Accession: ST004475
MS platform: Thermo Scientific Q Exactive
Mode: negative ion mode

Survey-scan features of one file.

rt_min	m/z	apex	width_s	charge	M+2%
1.82	257.819	7.1e5	11	-	-
1.83	255.822	7.2e5	12	-	-
1.85	86.000	2.1e6	37	1	-
1.90	283.264	2.2e6	3	1	-
1.90	311.169	4.7e5	13	1	8
1.91	293.176	1.9e6	2	1	-
1.91	329.153	5.8e5	2	-	-
1.91	241.012	4.6e5	2	-	-
1.91	256.236	4.1e5	4	-	-
1.92	332.059	1.5e6	2	1	37
1.92	554.347	8.7e5	2	1	-
1.92	514.284	8.4e5	3	1	-
1.92	530.302	6.4e5	3	1	30
1.92	582.378	5.3e5	2	1	-
1.92	347.153	4.5e5	2	-	-
1.92	602.346	4.1e5	2	1	-
1.92	558.333	3.8e5	3	1	25
1.93	83.025	3.6e6	4	1	-
1.93	134.895	3.3e6	11	-	-
1.93	248.998	1.5e6	3	1	4
1.93	136.892	1.0e6	12	-	-
1.93	135.895	3.8e5	10	-	-
1.94	96.970	4.5e5	19	-	-
1.94	80.917	4.5e5	6	-	-
1.94	164.839	4.1e5	16	-	-
1.94	162.842	4.0e5	17	-	-
2.02	217.003	6.7e5	21	1	-
2.03	155.911	4.4e5	9	1	76
2.05	123.902	5.6e5	18	-	-
2.05	231.077	4.5e5	10	-	-
2.08	174.964	4.8e5	49	1	39
2.42	70.946	1.3e6	14	-	-
2.42	195.976	1.2e6	13	-	-
2.42	87.973	5.4e5	13	-	-
2.42	144.970	4.4e5	14	-	-
2.43	142.973	1.5e6	13	-	-
2.43	140.976	1.4e6	13	-	-
2.43	72.943	1.1e6	14	-	-
2.43	193.979	9.2e5	13	-	-
2.43	197.973	5.8e5	13	-	-
2.43	89.970	4.2e5	13	-	-
2.52	92.928	2.0e6	41	-	-
2.53	94.925	1.3e6	41	-	-
2.55	100.023	6.2e5	8	1	-
2.55	144.012	5.5e5	9	1	5
2.56	168.067	7.0e5	15	1	-
2.56	198.954	6.1e5	39	-	-
2.56	174.964	5.9e5	5	1	35
2.57	116.973	1.4e6	13	-	-
2.57	124.991	1.2e6	7	-	-
2.57	216.981	5.7e5	5	1	-
2.57	118.970	4.9e5	13	-	-
2.58	132.013	1.0e6	10	1	5
2.59	162.842	5.2e5	6	-	-
2.59	164.839	5.1e5	5	-	-
2.60	155.911	1.2e6	4	1	79
2.60	223.029	3.8e5	4	-	-
2.61	134.895	5.2e6	5	-	-
2.61	142.999	4.4e6	8	1	1
2.61	226.996	4.0e6	5	1	36
2.61	208.986	3.0e6	7	1	34
2.61	182.930	2.1e6	4	1	48
2.61	136.892	1.7e6	4	-	-
2.61	209.949	1.4e6	4	1	16
2.61	254.080	1.2e6	4	1	32
2.61	226.012	1.0e6	12	1	33
2.61	189.040	1.0e6	5	1	-
2.61	96.970	8.7e5	11	-	-
2.61	135.895	6.0e5	5	1	33
2.61	244.100	4.8e5	3	-	-
2.62	160.842	2.6e6	11	1	99
2.62	173.009	8.5e5	8	1	-
2.62	164.836	8.3e5	9	-	-
2.62	167.837	5.5e5	7	-	-
2.62	169.834	4.3e5	7	-	-
2.63	197.808	7.0e6	8	1	47
2.63	195.811	5.6e6	8	-	-
2.63	153.869	8.9e5	8	-	-
2.63	201.802	6.9e5	8	-	-
2.63	155.866	5.8e5	8	-	-
2.79	103.040	1.1e6	15	1	-
2.80	89.024	7.0e6	13	-	-
2.80	92.034	1.5e6	12	-	-
2.87	134.866	2.7e6	8	-	-
2.88	136.863	6.5e5	31	-	-
2.89	132.868	2.5e6	30	-	-
2.89	105.017	7.1e5	18	-	-
2.90	217.003	1.1e6	28	1	-
2.91	142.020	1.0e6	30	-	-
2.91	156.991	5.7e5	30	-	-
2.91	201.025	4.0e5	27	-	-
2.93	126.905	4.8e5	21	-	-
2.94	218.103	1.0e7	11	1	1
2.94	254.982	7.7e6	6	1	4
2.95	164.072	1.3e7	11	1	1
2.95	165.075	1.4e6	9	1	-
2.95	281.099	8.9e5	10	1	-
2.95	147.045	5.2e5	11	1	-
2.96	203.083	2.5e6	8	1	-
2.96	146.966	9.5e5	25	-	-
2.98	112.986	1.2e6	178	-	-
2.98	119.035	6.4e5	17	1	-
2.99	208.985	4.1e5	5	-	-
3.02	271.004	5.0e5	14	-	-
3.02	79.957	4.9e5	4	-	-
3.04	160.061	6.8e5	9	-	-
3.04	130.051	5.8e5	14	1	-
3.07	79.957	8.4e5	2	-	-
3.07	146.046	5.9e5	8	-	-
3.07	134.866	4.3e5	11	-	-
3.08	237.091	1.5e7	8	1	4
3.08	128.035	4.1e6	8	1	8
3.08	187.072	7.3e5	6	1	-
3.08	362.106	4.5e5	7	1	-
3.08	135.030	4.0e5	9	-	-
3.08	249.022	3.8e5	7	-	-
3.09	124.007	3.5e7	10	1	5
3.09	165.019	3.1e6	8	1	-
3.09	159.030	1.2e6	7	1	-
3.09	125.899	7.4e5	28	-	-
3.09	125.011	7.1e5	11	-	-
3.09	187.097	4.8e5	11	1	-
3.10	121.030	3.6e6	196	-	-
3.10	129.019	1.6e6	8	1	-
3.10	79.957	9.1e5	5	-	-
3.10	85.029	4.2e5	16	-	-
3.10	173.082	4.1e5	11	1	-
3.10	305.045	4.0e5	6	1	-
3.11	224.023	6.2e6	9	1	4
3.11	159.066	6.8e5	13	1	-
3.11	122.976	4.1e5	11	-	-
3.12	152.986	1.7e6	8	1	4
3.12	253.086	5.6e5	9	-	-
3.12	140.035	4.6e5	8	1	-
3.13	101.024	6.4e6	10	1	1
3.13	119.976	1.6e6	12	-	-
3.13	205.072	7.4e5	10	-	-
3.14	145.014	2.8e7	9	1	1
3.15	134.895	5.6e5	13	-	-
3.17	130.040	6.3e5	4	-	-
3.18	115.004	2.4e6	13	1	-
3.18	94.981	1.1e6	67	-	-
3.18	245.043	8.5e5	14	1	-
3.18	130.135	6.6e5	2	1	-
3.19	117.019	1.2e6	31	-	-
3.19	73.029	6.1e5	99	-	-
3.21	130.040	7.0e5	5	1	-
3.22	255.233	1.6e6	130	-	-
3.22	161.045	9.7e5	14	1	-
3.23	130.087	5.3e7	36	1	-
3.23	148.044	9.7e5	15	-	-
3.23	325.184	4.1e5	59	-	-
3.26	126.905	6.9e5	53	-	-
3.28	130.135	7.2e5	7	-	-
3.29	130.040	6.5e5	5	-	-
3.30	155.002	2.4e6	88	-	-
3.31	311.169	5.4e5	58	-	-
3.32	212.090	6.4e5	32	1	-
3.32	128.072	4.2e5	32	-	-
3.33	283.264	9.3e5	108	-	-
3.33	130.040	6.8e5	8	-	-
3.35	130.135	6.1e5	3	-	-
3.35	131.035	5.2e5	30	-	-
3.38	130.134	4.2e5	4	-	-
3.38	157.123	3.8e5	98	-	-
3.40	130.040	6.0e5	8	-	-
3.50	148.044	2.2e6	30	1	5
3.50	130.135	5.3e5	3	-	-
3.51	182.989	5.7e5	180	1	-
3.53	130.040	5.2e5	4	-	-
3.54	116.929	4.9e5	71	-	-
3.55	130.039	4.6e5	3	-	-
3.57	160.935	4.6e5	64	-	-
3.58	130.135	4.7e5	5	-	-
3.60	130.040	4.4e5	7	1	-
3.72	79.957	3.8e5	8	-	-
3.76	79.957	5.3e5	2	-	-
3.79	124.052	4.9e5	4	-	-
3.80	79.957	8.6e5	2	-	-
3.84	79.957	1.2e6	2	-	-
3.86	124.007	5.2e7	15	1	5
3.86	125.011	1.1e6	14	-	-
3.86	249.022	8.4e5	11	1	9
3.86	125.007	4.3e5	14	-	-
3.90	180.067	3.8e6	32	-	-
3.90	206.010	5.0e5	64	1	-
3.91	271.004	9.4e5	32	-	-
3.92	122.976	5.4e5	20	-	-
3.93	124.052	5.5e5	2	-	-
3.96	123.964	4.1e5	4	-	-
3.97	126.905	5.4e5	13	-	-
3.98	167.010	4.0e5	36	-	-
4.01	123.963	4.1e5	8	-	-
4.21	126.905	4.4e5	3	-	-
4.26	126.905	4.4e5	5	-	-
4.32	225.015	6.3e5	28	1	-
4.37	105.017	9.4e5	111	-	-
4.37	104.021	4.7e5	73	-	-
4.38	195.051	4.2e5	55	-	-
4.40	123.963	4.6e5	5	-	-
